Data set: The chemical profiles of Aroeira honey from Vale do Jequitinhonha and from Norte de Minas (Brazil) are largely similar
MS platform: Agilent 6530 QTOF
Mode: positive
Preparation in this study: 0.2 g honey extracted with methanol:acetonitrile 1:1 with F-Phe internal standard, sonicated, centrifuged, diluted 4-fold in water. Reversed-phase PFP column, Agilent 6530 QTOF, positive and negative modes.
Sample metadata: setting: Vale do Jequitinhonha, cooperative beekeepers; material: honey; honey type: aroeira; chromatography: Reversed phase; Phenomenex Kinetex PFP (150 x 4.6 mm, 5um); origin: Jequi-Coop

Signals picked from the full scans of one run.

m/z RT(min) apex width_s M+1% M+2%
338.142 7.86 2.3e3 6 - -
175.086 7.86 2.2e3 10 - -
231.118 7.86 1.7e3 5 - -
443.061 7.86 1.1e3 3 - -
289.091 7.86 1.5e3 3 - -
156.071 7.87 1.2e3 5 - -
275.109 7.88 2.3e3 15 - -
297.243 7.88 1.3e3 4 - -
363.120 7.89 1.2e3 6 - -
353.300 7.89 1.2e3 13 - -
338.144 7.90 2.5e3 17 - -
146.059 7.92 2.4e3 4 - -
243.115 7.92 1.3e3 7 - -
231.120 7.92 2.5e3 15 - -
144.082 7.92 1.4e3 3 - -
171.092 7.92 1.2e3 3 - -
479.167 7.93 4.6e3 3 25 -
328.138 7.93 3.0e3 7 - -
387.161 7.94 2.9e3 4 - -
107.072 7.94 2.5e3 7 - -
391.206 7.94 1.9e3 10 - -
138.095 7.94 1.8e3 4 - -
149.083 7.94 1.3e3 4 - -
521.176 7.94 1.1e3 5 - -
107.049 7.95 5.4e3 4 - -
349.139 7.95 4.4e3 8 - -
371.167 7.95 4.2e3 3 27 -
234.044 7.95 4.0e3 5 - -
218.078 7.95 3.0e3 4 - -
149.058 7.95 2.7e3 9 - -
105.044 7.95 2.7e3 3 - -
117.057 7.95 2.5e3 5 - -
379.185 7.95 1.3e3 5 - -
533.215 7.95 1.3e3 3 - -
147.043 7.95 1.3e3 4 - -
368.153 7.95 1.2e3 3 - -
451.116 7.95 1.2e3 2 - -
122.036 7.95 1.2e3 4 - -
311.099 7.95 1.1e3 3 - -
120.055 7.96 4.3e3 4 - -
359.122 7.96 3.2e3 4 - -
138.091 7.96 2.4e3 5 - -
429.134 7.96 2.2e3 5 - -
365.106 7.96 1.9e3 7 - -
285.993 7.96 1.8e3 4 - -
280.049 7.96 1.6e3 4 - -
119.048 7.97 2.7e3 4 - -
501.157 7.97 1.7e3 5 45 -
152.078 7.97 1.6e3 4 - -
551.230 7.97 1.5e3 3 - -
108.080 7.97 1.1e3 21 - -
392.130 7.97 1.1e3 4 - -
305.150 7.97 3.2e3 5 - -
144.080 7.97 2.2e3 6 - -
185.107 7.97 1.7e3 3 - -
296.148 7.98 2.7e3 11 30 -
485.126 7.98 1.5e3 5 - -
160.113 7.98 1.3e3 5 - -
315.155 7.99 1.5e3 22 - -
499.191 7.99 1.2e3 33 - -
321.141 7.99 1.1e3 7 - -
310.128 8.00 3.1e3 8 33 -
217.102 8.00 1.2e3 7 - -
223.064 8.00 1.2e3 7 - -
120.907 8.00 1.1e3 17 - -
253.096 8.01 1.3e3 8 - -
246.108 8.01 1.2e3 4 - -
303.139 8.01 1.2e3 7 - -
330.188 8.02 1.2e3 4 - -
261.132 8.03 2.5e3 6 - -
228.101 8.03 2.4e3 3 - -
314.159 8.03 2.3e3 11 - -
302.196 8.03 2.3e3 5 - -
165.054 8.03 2.1e3 5 - -
320.128 8.03 1.7e3 16 - -
363.117 8.03 1.7e3 25 - -
287.107 8.03 1.2e3 4 - -
309.096 8.03 5.5e3 8 22 -
281.102 8.03 1.6e3 4 - -
170.996 8.03 1.6e3 20 - -
289.091 8.03 1.3e3 7 - -
463.171 8.03 1.2e3 5 - -
331.133 8.03 1.2e3 8 - -
529.202 8.05 4.6e3 12 26 15
114.091 8.05 3.5e3 23 - -
368.104 8.05 2.1e3 8 - -
100.932 8.05 1.8e3 17 - -
190.998 8.05 1.5e3 5 - -
258.076 8.06 3.8e3 4 - -
469.132 8.06 1.8e3 3 - -
387.116 8.06 1.7e3 8 - -
279.159 8.06 1.4e3 7 - -
127.073 8.06 1.3e3 5 - -
244.940 8.06 1.3e3 6 - -
278.105 8.06 1.1e3 3 - -
110.975 8.07 3.3e3 21 - -
208.097 8.07 1.2e3 3 - -
317.112 8.07 1.1e3 8 - -
132.080 8.08 5.4e3 5 - -
329.173 8.08 1.8e3 9 - -
